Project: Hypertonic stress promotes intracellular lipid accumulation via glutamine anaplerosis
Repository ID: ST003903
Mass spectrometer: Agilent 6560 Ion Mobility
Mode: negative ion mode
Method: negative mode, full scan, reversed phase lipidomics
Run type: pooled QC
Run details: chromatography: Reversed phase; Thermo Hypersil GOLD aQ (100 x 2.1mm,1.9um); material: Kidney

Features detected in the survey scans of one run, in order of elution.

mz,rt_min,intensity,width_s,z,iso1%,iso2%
381.007,11.78,1.2e4,38,-,-,-
415.014,11.78,1.2e4,65,-,-,-
399.011,11.78,1.1e4,65,-,-,-
579.027,11.78,1.1e4,46,-,-,-
391.007,11.78,1.1e4,43,-,-,-
719.040,11.78,1.1e4,66,-,-,-
231.004,11.78,1.1e4,49,-,-,-
561.026,11.78,1.1e4,66,-,-,-
625.032,11.78,1.0e4,66,-,-,-
581.024,11.78,9.9e3,67,-,-,-
717.041,11.78,9.5e3,63,-,-,-
701.038,11.78,9.5e3,67,-,-,-
565.028,11.78,9.4e3,10,-,-,-
837.049,11.78,8.7e3,68,-,-,-
809.047,11.78,8.6e3,68,-,-,-
865.053,11.78,8.3e3,65,-,-,-
311.006,11.78,8.2e3,13,-,-,-
873.052,11.78,8.1e3,68,-,-,-
465.016,11.80,1.3e4,65,-,-,-
307.003,11.80,1.2e4,60,-,-,-
417.012,11.80,1.2e4,42,-,-,-
431.012,11.80,1.2e4,65,-,-,-
623.032,11.80,1.0e4,65,-,-,-
283.003,11.80,1.0e4,42,-,-,-
471.017,11.80,1.0e4,65,-,-,-
276.998,11.80,1.0e4,35,-,-,-
461.017,11.80,9.9e3,64,-,-,-
767.045,11.80,9.4e3,65,-,-,-
735.042,11.80,9.3e3,65,-,-,-
539.024,11.80,9.1e3,66,-,-,-
649.033,11.80,8.8e3,64,-,-,-
881.054,11.80,8.2e3,64,-,-,-
827.049,11.80,8.2e3,54,-,-,-
927.059,11.80,8.1e3,44,-,-,-
921.057,11.80,7.8e3,66,-,-,-
963.060,11.80,7.7e3,54,-,-,-
229.144,11.80,7.6e3,10,-,-,-
770.512,11.81,2.1e4,12,-,-,-
453.015,11.81,1.1e4,64,-,-,-
345.009,11.81,1.0e4,21,-,-,-
715.040,11.81,1.0e4,67,-,-,-
657.035,11.81,1.0e4,67,-,-,-
335.004,11.81,9.6e3,63,-,-,-
779.046,11.81,9.5e3,62,-,-,-
475.019,11.81,9.5e3,41,-,-,-
264.992,11.81,9.3e3,23,-,-,-
710.476,11.81,9.3e3,5,-,-,-
845.051,11.81,8.0e3,60,-,-,-
260.995,11.81,7.9e3,24,-,-,-
857.052,11.81,7.7e3,61,-,-,-
519.023,11.83,1.4e4,66,-,-,-
291.005,11.83,1.3e4,53,-,-,-
286.999,11.83,1.2e4,17,-,-,-
817.524,11.83,1.0e4,9,1,70,-
349.006,11.83,1.0e4,64,-,-,-
305.005,11.83,1.0e4,13,-,-,-
585.027,11.83,1.0e4,66,-,-,-
295.003,11.83,9.7e3,43,-,-,-
663.034,11.83,9.6e3,65,-,-,-
555.024,11.83,9.4e3,66,-,-,-
803.047,11.83,8.8e3,63,-,-,-
251.003,11.83,8.4e3,36,-,-,-
244.997,11.83,8.0e3,16,-,-,-
313.078,11.85,1.8e4,6,-,-,-
165.040,11.85,1.5e4,7,-,-,-
239.059,11.85,1.3e4,6,-,-,-
809.529,11.85,1.3e4,18,-,-,-
421.013,11.85,1.2e4,65,-,-,-
547.024,11.85,1.1e4,63,-,-,-
413.012,11.85,1.1e4,66,-,-,-
429.014,11.85,1.1e4,51,-,-,-
371.009,11.85,1.0e4,55,-,-,-
254.987,11.85,1.0e4,29,-,-,-
337.006,11.85,1.0e4,34,-,-,-
509.023,11.85,9.9e3,66,-,-,-
693.037,11.85,9.8e3,65,-,-,-
685.038,11.85,9.5e3,66,-,-,-
679.037,11.85,9.4e3,68,-,-,-
869.053,11.85,8.0e3,67,-,-,-
325.001,11.86,1.1e4,57,-,-,-
661.034,11.86,1.1e4,65,-,-,-
379.008,11.86,1.1e4,26,-,-,-
697.039,11.86,1.0e4,67,-,-,-
771.044,11.86,9.4e3,66,-,-,-
272.997,11.86,8.9e3,19,-,-,-
791.045,11.86,8.8e3,67,-,-,-
867.052,11.86,7.6e3,63,-,-,-
838.562,11.88,2.2e4,16,1,59,-
839.505,11.88,1.6e4,9,1,56,-
387.013,11.88,1.1e4,50,-,-,-
463.016,11.88,1.1e4,66,-,-,-
499.018,11.88,1.1e4,65,-,-,-
575.027,11.88,1.1e4,66,-,-,-
393.010,11.88,1.0e4,65,-,-,-
375.005,11.88,1.0e4,67,-,-,-
329.005,11.88,1.0e4,62,-,-,-
737.041,11.88,1.0e4,68,-,-,-
489.018,11.88,9.9e3,62,-,-,-
608.568,11.88,8.2e3,39,-,-,-
815.507,11.88,8.0e3,12,-,-,-
891.055,11.88,8.0e3,66,-,-,-
214.995,11.88,7.9e3,42,-,-,-
1144.925,11.88,7.9e3,47,-,-,-
724.494,11.88,7.6e3,7,-,-,-
786.534,11.90,1.3e4,4,-,-,-
675.036,11.90,1.0e4,67,-,-,-
709.037,11.90,1.0e4,66,-,-,-
645.030,11.90,1.0e4,65,-,-,-
723.040,11.90,9.6e3,68,-,-,-
695.035,11.90,9.6e3,67,-,-,-
523.020,11.90,9.4e3,25,-,-,-
853.051,11.90,9.1e3,57,-,-,-
887.054,11.90,8.5e3,61,-,-,-
357.190,11.90,7.6e3,8,-,-,-
531.020,11.91,1.1e4,65,-,-,-
323.006,11.93,1.0e4,12,-,-,-
711.039,11.93,1.0e4,68,-,-,-
644.465,11.93,9.4e3,7,-,-,-
615.030,11.93,9.3e3,34,-,-,-
699.038,11.93,8.7e3,67,-,-,-
243.159,11.93,7.9e3,18,-,-,-
481.461,11.93,7.7e3,6,-,-,-
545.023,11.95,1.1e4,67,-,-,-
1577.080,11.95,1.1e4,5,1,86,-
861.052,11.95,8.0e3,54,-,-,-
563.539,11.96,2.1e4,24,1,46,-
1634.115,11.96,1.6e4,7,1,101,58
1603.094,11.96,1.4e4,20,1,85,-
1658.126,11.96,1.2e4,4,1,71,69
417.012,11.96,9.8e3,28,-,-,-
831.050,11.96,9.4e3,65,-,-,-
785.047,11.96,9.3e3,67,-,-,-
839.050,11.96,8.9e3,67,-,-,-
913.057,11.96,8.0e3,59,-,-,-
918.546,11.98,2.2e4,9,1,57,-
778.550,11.98,9.2e3,29,-,-,-
833.050,11.98,9.0e3,63,-,-,-
821.524,12.00,1.3e4,11,1,68,-
651.589,12.00,1.1e4,27,-,-,-
847.051,12.00,8.8e3,66,-,-,-
475.018,12.00,8.6e3,26,-,-,-
700.492,12.01,1.6e4,20,1,42,-
1605.105,12.01,9.5e3,10,1,110,82
795.045,12.01,8.9e3,66,-,-,-
879.053,12.01,8.5e3,67,-,-,-
696.495,12.03,2.3e4,9,1,55,-
836.528,12.03,1.1e4,6,-,-,-
637.574,12.05,1.5e4,39,-,-,-
508.476,12.05,1.4e4,12,-,-,-
944.562,12.05,9.9e3,7,-,-,-
1537.056,12.05,9.1e3,7,1,78,-
871.053,12.05,8.4e3,67,-,-,-
863.051,12.05,7.9e3,24,-,-,-
895.568,12.06,2.5e4,9,-,-,-
445.013,12.06,8.6e3,12,-,-,-
721.632,12.06,8.1e3,34,-,-,-
841.521,12.08,2.2e4,19,-,-,-
835.563,12.08,1.6e4,11,-,-,-
937.542,12.08,9.8e3,6,-,-,-
1548.081,12.08,9.2e3,13,1,100,-
1529.079,12.08,8.8e3,19,-,-,-
451.013,12.08,8.4e3,9,-,-,-
780.573,12.08,7.9e3,5,-,-,-
1634.081,12.08,7.9e3,4,-,-,-
534.488,12.11,1.9e4,8,1,50,-
1504.069,12.11,1.6e4,9,1,82,48
1546.098,12.11,8.0e3,5,-,-,-
1570.107,12.11,7.6e3,5,1,104,-
1496.085,12.13,2.2e4,9,1,89,44
1481.089,12.13,2.1e4,7,-,-,-
1530.078,12.13,1.8e4,9,1,81,45
1611.104,12.13,1.6e4,6,1,93,54
1276.044,12.13,1.0e4,4,-,-,-
1627.094,12.13,8.9e3,25,-,-,-
1514.077,12.13,8.2e3,5,-,-,-
1541.097,12.15,1.3e4,8,1,81,-
1524.102,12.15,8.3e3,4,-,-,-
1488.063,12.16,1.3e4,6,1,122,89
551.525,12.16,8.6e3,9,-,-,-
1495.062,12.16,8.4e3,6,-,-,-
678.611,12.16,8.4e3,24,-,-,-
902.590,12.18,1.1e4,17,1,59,-
745.040,12.18,8.8e3,67,-,-,-
789.045,12.18,8.4e3,16,-,-,-
670.481,12.20,1.1e4,24,-,-,-
397.012,12.20,8.6e3,11,-,-,-
663.592,12.20,8.4e3,34,-,-,-
851.049,12.20,7.8e3,19,-,-,-
523.022,12.20,7.7e3,12,-,-,-
822.563,12.21,2.3e4,13,-,-,-
1601.084,12.21,2.2e4,12,1,96,-
677.607,12.21,1.5e4,35,-,-,-
355.012,12.21,1.0e4,12,-,-,-
467.016,12.21,8.6e3,12,-,-,-
315.005,12.21,8.4e3,10,-,-,-
345.006,12.21,8.2e3,18,-,-,-
495.441,12.21,8.0e3,6,-,-,-
409.015,12.21,7.7e3,20,-,-,-
919.058,12.21,7.7e3,61,-,-,-
564.543,12.21,7.6e3,6,-,-,-
